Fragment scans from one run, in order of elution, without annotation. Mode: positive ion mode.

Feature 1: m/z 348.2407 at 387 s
112.029/115 121.102/127 130.986/58 130.998/61 135.115/79 167.020/60 223.048/55 230.135/385 237.220/62 293.161/59 311.188/130 329.198/143 330.203/72 348.241/999

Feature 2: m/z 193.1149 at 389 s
124.087/285 131.000/824 132.077/460 133.062/587 135.048/999 139.051/285 154.941/396 163.030/301 166.983/349 167.020/333

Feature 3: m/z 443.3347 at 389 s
119.088/88 165.053/192 196.022/95 259.801/111 261.101/84 307.245/88 311.185/88 319.181/95 339.769/88 384.027/95 401.213/122 403.181/155 425.312/98 443.337/999

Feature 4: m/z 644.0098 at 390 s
107.088/70 189.968/75 220.030/83 321.004/103 339.220/73 344.217/83 416.696/75 462.203/75 510.065/98 560.337/95 583.152/75 608.362/115 642.035/80 644.007/999

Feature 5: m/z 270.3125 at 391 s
97.103/37 109.104/112 151.979/42 193.193/55 197.094/49 228.011/30 233.045/32 238.024/45 245.003/27 263.234/59 270.314/999

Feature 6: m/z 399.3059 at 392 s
82.938/99 85.030/205 133.834/108 133.971/96 184.069/99 216.086/108 229.911/96 317.205/105 335.882/93 356.991/87 358.001/93 360.892/90 367.247/99 399.311/999

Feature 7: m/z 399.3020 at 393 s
85.032/93 115.961/75 129.069/93 133.963/75 143.081/75 151.978/84 166.976/81 184.077/81 206.970/93 296.315/98 311.180/156 368.991/90 387.017/84 399.306/999

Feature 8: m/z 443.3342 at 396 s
131.008/62 184.074/58 201.125/58 240.093/74 262.940/46 317.197/144 331.123/44 401.237/44 401.321/44 411.763/50 426.314/76 441.371/86 441.763/70 443.332/999

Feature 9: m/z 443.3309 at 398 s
140.069/36 151.095/40 163.146/52 175.108/44 282.145/38 299.188/39 317.200/66 328.065/35 374.216/43 377.259/103 388.985/39 409.204/63 435.786/40 443.333/999

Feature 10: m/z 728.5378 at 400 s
131.001/36 206.123/35 243.141/73 319.194/34 337.204/115 338.208/26 374.257/565 374.759/234 375.260/84 377.265/999 378.269/167 551.399/152 551.899/137 552.400/43

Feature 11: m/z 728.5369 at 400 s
131.002/25 149.010/22 206.123/30 243.142/72 319.192/24 337.202/100 374.257/608 374.759/240 375.258/81 377.265/999 378.268/160 551.399/172 551.900/142 552.402/45

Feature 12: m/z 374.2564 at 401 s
81.071/23 95.087/25 112.028/50 121.032/25 121.102/40 149.012/31 197.114/32 206.120/27 243.143/143 263.234/58 337.203/164 337.274/39 338.210/27 374.256/999

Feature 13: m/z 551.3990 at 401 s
112.028/58 131.004/157 149.012/138 167.023/139 184.071/52 197.120/72 206.122/145 319.205/52 337.202/244 338.204/76 374.258/999 374.760/594 375.260/105 375.763/58

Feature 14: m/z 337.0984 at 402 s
81.072/754 91.059/693 95.087/754 119.087/428 121.063/571 175.038/571 177.156/469 183.011/387 183.099/449 188.105/612 279.092/550 316.014/347 318.161/999 335.342/387

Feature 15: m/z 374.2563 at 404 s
81.071/83 93.071/33 95.087/53 109.103/41 130.999/56 149.011/48 167.020/45 197.118/50 263.238/123 319.201/53 337.203/329 338.208/38 355.214/40 374.258/999

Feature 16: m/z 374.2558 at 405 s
95.085/23 131.001/101 167.024/33 206.120/26 243.147/48 263.236/81 264.240/37 319.195/41 337.202/331 338.208/36 338.278/26 355.208/48 371.943/21 374.257/999

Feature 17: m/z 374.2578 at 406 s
95.089/255 107.083/270 224.107/284 245.238/233 317.185/532 318.000/233 323.196/248 333.176/211 335.205/241 337.203/525 338.194/270 354.338/226 355.211/248 374.260/999

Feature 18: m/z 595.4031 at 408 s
222.091/44 265.107/40 283.017/46 309.335/33 317.135/47 317.177/663 318.185/146 335.188/999 336.188/140 339.284/57 353.195/40 526.278/42 553.784/39 581.337/35

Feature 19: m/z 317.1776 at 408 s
95.089/76 135.079/67 146.051/70 149.052/165 163.142/101 169.153/76 185.056/70 196.175/63 204.065/70 234.103/89 251.126/73 254.272/82 255.126/114 317.178/999

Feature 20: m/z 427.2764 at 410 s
107.141/39 126.128/67 149.012/59 303.178/79 311.290/71 313.252/49 325.205/104 336.316/45 345.160/40 360.343/42 362.202/44 393.231/62 425.346/49 427.281/999

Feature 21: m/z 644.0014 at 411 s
116.916/610 143.026/860 273.213/860 294.948/694 335.192/638 397.173/638 413.357/610 437.140/722 463.224/999 467.339/971 472.375/638 559.964/749 609.451/749 641.475/638

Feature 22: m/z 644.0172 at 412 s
106.067/91 129.066/88 152.073/111 287.039/121 305.249/88 335.188/114 341.287/147 344.225/108 350.254/91 355.315/124 471.382/245 492.979/88 543.246/91 644.015/999

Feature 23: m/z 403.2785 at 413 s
116.976/76 159.961/79 240.144/73 251.972/81 279.092/79 334.237/90 369.408/107 369.771/87 377.995/121 378.989/112 387.009/146 401.275/101 401.315/76 403.282/999

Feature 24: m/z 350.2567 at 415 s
112.028/451 121.032/82 123.115/37 131.002/69 149.010/116 167.018/63 194.129/34 223.046/130 231.140/561 233.144/44 313.203/83 313.269/54 331.212/108 350.258/999

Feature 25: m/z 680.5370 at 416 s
231.141/42 350.257/113 350.760/46 353.265/999 354.268/134 515.397/67 515.898/51

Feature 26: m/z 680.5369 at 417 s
231.141/43 350.257/102 350.759/45 353.265/999 354.268/137 515.397/74 515.899/48

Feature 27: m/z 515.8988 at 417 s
112.028/144 121.032/87 131.002/53 149.011/45 223.047/124 231.140/122 313.202/43 331.212/116 350.257/999 350.757/487 351.259/84 387.241/64 405.254/42 515.902/28

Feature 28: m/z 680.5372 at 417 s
231.141/47 350.257/141 350.760/56 353.265/999 354.268/135 515.397/84 515.898/53

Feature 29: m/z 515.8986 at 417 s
112.029/237 121.033/85 131.001/53 149.010/41 223.049/145 231.141/189 313.202/62 331.214/77 350.257/999 350.760/497 351.258/129 351.757/51 352.259/34 387.243/48

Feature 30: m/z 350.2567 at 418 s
112.028/286 112.992/49 121.035/97 149.011/154 167.020/47 192.169/51 223.048/300 231.142/498 232.143/62 313.202/158 313.267/54 321.188/53 331.213/180 350.258/999

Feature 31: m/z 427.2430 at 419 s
125.007/76 144.104/86 149.091/68 186.943/123 192.984/68 239.232/76 279.157/89 311.109/73 311.295/97 315.118/196 324.323/159 424.246/68 425.294/97 427.248/999

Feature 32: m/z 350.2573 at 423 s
85.098/46 112.030/65 131.005/30 149.009/70 223.043/59 231.138/63 239.238/67 240.238/30 295.190/34 313.204/50 313.273/109 331.178/26 331.213/93 350.258/999

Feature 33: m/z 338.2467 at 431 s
93.070/677 95.087/741 111.115/902 180.870/902 185.027/773 189.008/967 228.990/870 265.246/935 270.141/806 274.871/773 277.213/902 310.674/999 336.170/967 336.341/838

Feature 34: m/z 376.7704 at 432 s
126.108/773 131.003/546 149.022/791 166.976/678 196.975/490 199.184/603 231.039/509 244.161/735 291.127/584 321.218/433 333.144/490 335.168/999 337.206/735 375.229/848

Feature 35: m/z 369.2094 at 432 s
86.063/488 103.086/604 186.078/697 193.016/465 242.081/441 325.331/511 337.207/465 350.215/441 351.218/581 359.273/535 360.203/581 362.917/999 367.232/511 367.280/720

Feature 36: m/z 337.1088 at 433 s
152.995/469 169.016/469 179.099/428 184.971/428 185.044/571 187.006/550 187.151/408 189.004/999 198.979/612 201.018/571 273.125/571 299.242/530 306.304/795 335.169/510

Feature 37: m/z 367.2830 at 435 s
133.103/54 198.127/74 224.054/89 263.223/49 265.132/54 312.326/76 315.658/54 320.197/47 338.207/100 353.699/62 357.826/71 362.379/51 365.150/91 367.282/999

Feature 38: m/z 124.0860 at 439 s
84.045/54 107.062/50 124.087/999

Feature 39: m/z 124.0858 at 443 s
107.050/62 116.969/109 124.085/999

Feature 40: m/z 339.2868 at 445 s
80.954/58 85.103/54 117.998/67 153.127/50 153.163/52 184.061/56 217.034/54 264.164/52 279.234/71 281.111/54 337.039/58 337.104/999 337.230/82 339.284/801

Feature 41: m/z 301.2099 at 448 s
86.106/14 103.075/20 109.101/14 110.152/15 211.208/14 240.238/41 257.243/53 258.196/20 258.249/180 259.253/19 275.261/20 276.261/99 277.257/29 301.209/999

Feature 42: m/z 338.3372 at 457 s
121.092/227 131.006/340 149.133/247 156.111/227 168.994/257 169.034/216 180.997/206 188.999/433 195.053/340 209.075/216 222.073/278 237.838/216 277.145/257 338.337/999

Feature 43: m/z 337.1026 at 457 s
100.067/35 157.017/32 184.887/27 259.089/30 267.158/33 296.149/26 313.211/44 321.213/27 335.202/26 337.104/999

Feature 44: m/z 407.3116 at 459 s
83.092/101 89.060/91 95.084/74 109.062/91 184.066/104 202.105/94 223.045/108 343.939/77 351.881/84 365.141/74 373.288/74 378.770/81 405.431/87 407.317/999

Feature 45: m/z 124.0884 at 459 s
115.966/62 124.085/999

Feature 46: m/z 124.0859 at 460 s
115.963/25 116.971/26 124.087/999

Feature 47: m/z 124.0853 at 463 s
84.959/74 124.087/999

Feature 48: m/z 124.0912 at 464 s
123.092/228 124.035/58 124.087/999

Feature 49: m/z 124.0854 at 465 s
123.091/138 124.063/64 124.086/999

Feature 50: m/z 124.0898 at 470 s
106.951/481 115.967/999 116.971/648

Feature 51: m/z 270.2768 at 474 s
86.107/48 123.118/63 135.005/156 185.095/35 194.115/37 217.035/48 218.870/39 270.277/999

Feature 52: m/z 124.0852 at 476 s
102.961/33 107.062/53 116.973/101 124.087/999

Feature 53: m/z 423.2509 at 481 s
85.033/295 170.991/288 185.013/439 243.090/242 343.209/288 359.203/310 377.217/621 378.206/227 395.227/590 397.227/515 400.242/356 408.316/242 421.229/999 423.253/341

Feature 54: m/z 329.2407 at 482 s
83.088/59 85.103/62 92.984/37 98.102/51 151.152/39 169.086/47 188.165/56 248.872/37 256.254/44 286.282/125 287.276/35 304.282/49 311.149/42 329.243/999

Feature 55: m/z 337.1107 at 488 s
99.115/477 111.116/289 126.053/189 138.909/278 143.078/255 298.275/211 298.308/999 308.899/378 319.140/266 335.222/266

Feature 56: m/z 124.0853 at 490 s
84.046/17 115.964/15 116.973/28 124.087/999

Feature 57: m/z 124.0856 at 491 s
83.064/85 83.930/26 90.951/38 116.974/42 124.087/999

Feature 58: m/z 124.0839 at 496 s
83.062/33 116.971/50 124.087/999

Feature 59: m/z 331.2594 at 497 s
202.873/36 210.970/34 215.869/49 225.092/52 228.884/41 240.230/61 248.091/57 260.888/38 271.177/41 308.901/104 318.916/38 326.910/36 329.152/41 331.255/999

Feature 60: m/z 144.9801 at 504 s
103.956/35 114.957/34 121.966/999 122.974/37 123.966/101 131.961/92 144.982/209

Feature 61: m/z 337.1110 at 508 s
88.075/500 151.068/999 162.898/605 185.895/473 218.921/473 231.199/447 239.080/841 248.169/736 251.246/552 277.126/788 288.111/605 309.896/552 321.313/631 335.306/841

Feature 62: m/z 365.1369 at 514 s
85.103/95 90.976/160 136.936/122 158.963/102 184.892/153 226.945/285 244.085/99 252.885/82 289.216/129 348.210/78 350.298/82 363.158/78 363.181/136 365.135/999

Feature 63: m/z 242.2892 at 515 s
107.968/547 108.045/999 148.086/302 174.101/565 175.080/434 184.888/490 226.186/490 228.905/452

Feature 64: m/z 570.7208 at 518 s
82.952/102 115.071/84 157.104/96 184.891/154 186.885/87 215.143/116 233.173/111 429.267/105 446.272/87 471.123/108 533.461/96 568.488/96 568.582/105 570.721/999

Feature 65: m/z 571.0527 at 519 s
80.950/404 99.081/206 158.960/191 200.956/183 259.955/183 264.780/221 270.814/206 287.036/191 296.005/244 346.789/206 401.303/274 485.658/198 491.045/221 571.054/999

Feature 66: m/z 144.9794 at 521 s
80.939/34 103.961/34 118.962/24 121.966/999 123.962/131 131.963/123 144.982/273

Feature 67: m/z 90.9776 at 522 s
88.007/999

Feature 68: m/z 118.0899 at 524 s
76.935/516 94.943/999 112.953/612

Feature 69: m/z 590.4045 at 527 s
191.903/117 236.238/141 264.269/286 265.273/96 282.277/98 284.811/225 352.802/166 479.715/101 576.569/117 585.202/108 587.549/999 588.388/117 588.551/359 590.399/647

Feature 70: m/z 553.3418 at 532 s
184.885/126 281.240/46 282.975/40 298.348/55 384.734/45 420.876/44 497.276/260 498.285/133 509.813/41 533.674/52 550.628/999 551.377/47 551.629/599 553.347/121

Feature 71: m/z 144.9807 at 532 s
102.067/23 117.981/37 121.966/999 123.960/24 131.961/137 133.955/24 144.982/384

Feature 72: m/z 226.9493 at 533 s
90.977/999 114.955/56 117.979/191 158.962/455 159.962/59 161.966/59 163.964/53 175.096/47 179.953/71 182.879/68 184.081/56 184.206/100 184.987/62 186.979/76

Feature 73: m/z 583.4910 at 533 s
80.949/175 81.069/270 158.961/205 270.865/179 285.240/999 286.239/345 337.273/672 338.275/240 547.465/572 548.477/275 558.029/297 563.575/175 565.485/266 566.491/192

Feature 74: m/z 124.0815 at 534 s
83.063/999 84.045/358 84.948/641 102.957/358 108.053/339 115.954/433 116.968/396

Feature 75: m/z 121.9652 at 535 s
82.067/115 121.964/999

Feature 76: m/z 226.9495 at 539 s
90.956/72 90.977/999 117.976/66 141.168/49 158.957/164 161.966/60 179.982/63 180.982/57 184.985/49 186.974/69

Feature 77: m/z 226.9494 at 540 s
90.978/999 132.970/53 137.963/48 140.995/51 145.954/48 158.965/344 159.965/83 161.966/139 163.965/46 179.980/63 184.987/144 185.987/81 192.078/58 220.879/43

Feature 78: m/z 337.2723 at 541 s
113.094/585 124.110/585 134.999/585 184.162/414 184.878/487 200.108/999 240.228/439 265.137/974 293.204/828 298.994/560

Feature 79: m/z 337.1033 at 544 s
85.058/47 95.083/43 140.055/53 168.966/39 202.986/45 204.889/57 208.961/45 236.104/39 243.146/45 272.315/43 279.119/45 293.215/57 335.248/47 337.101/999

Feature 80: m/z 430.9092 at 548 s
82.947/69 90.977/116 158.962/85 163.113/68 165.089/623 167.071/69 177.089/143 184.889/85 190.900/57 205.121/76 226.914/62 226.949/236 429.275/122 429.370/999

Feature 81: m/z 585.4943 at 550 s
80.949/908 117.094/415 184.888/662 190.903/597 208.914/584 226.950/428 248.857/999 285.244/700 290.919/415 319.837/441 549.486/662 582.887/726 583.257/441 583.384/804

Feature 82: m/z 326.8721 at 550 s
87.979/61 90.977/999 117.956/50 158.962/382 168.010/50 179.069/59 184.888/118 238.885/52 240.866/50 251.905/92 261.893/83 279.897/68 284.300/76 284.812/63

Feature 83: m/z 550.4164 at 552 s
80.954/439 100.086/318 157.105/790 158.962/516 173.132/329 189.124/362 216.896/296 216.925/538 231.115/340 298.345/999 385.179/340 547.377/395 548.351/318 550.418/461

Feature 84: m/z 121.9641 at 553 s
120.952/71 121.076/68 121.965/999 122.073/80 122.094/145

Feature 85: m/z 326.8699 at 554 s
90.977/999 92.981/51 108.989/62 158.961/278 159.966/44 165.112/41 184.888/70 215.886/37 222.034/42 233.904/65 243.875/35 245.868/42 283.300/51 325.273/97

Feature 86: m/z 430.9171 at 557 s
85.025/78 90.978/370 95.066/91 158.962/366 165.087/132 184.892/301 226.913/110 226.949/999 294.935/81 362.929/81 428.293/153 429.285/313 429.326/219 429.371/366

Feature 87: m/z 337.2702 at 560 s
79.056/253 80.954/176 96.090/318 125.094/384 164.054/373 184.882/220 190.896/220 269.074/220 286.973/231 291.073/187 321.115/285 335.188/307 335.229/220 337.274/999

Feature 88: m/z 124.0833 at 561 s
83.063/11 100.952/15 116.972/9 124.087/999

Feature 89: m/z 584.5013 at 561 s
80.949/233 141.068/78 226.948/85 303.237/85 313.846/88 333.285/85 354.805/96 493.115/104 516.794/98 539.890/91 581.451/101 582.370/360 582.866/179 584.504/999

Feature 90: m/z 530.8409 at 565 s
90.976/311 95.086/74 158.962/280 226.945/999 228.953/79 284.815/82 302.229/88 319.189/76 326.892/82 357.904/82 362.914/99 385.233/99 399.186/76 440.215/85

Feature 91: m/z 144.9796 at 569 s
103.957/21 121.966/999 122.974/29 123.962/54 131.961/126 144.980/300

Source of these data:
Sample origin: Homo sapiens
Acquired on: impact
This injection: extract: ethanol-water (9:1); time: day 18; material: feces; clinical group: healthy; method: C18 reverse phase, ESI positive, Maxis Impact HD
Study: Malawi Legume Study
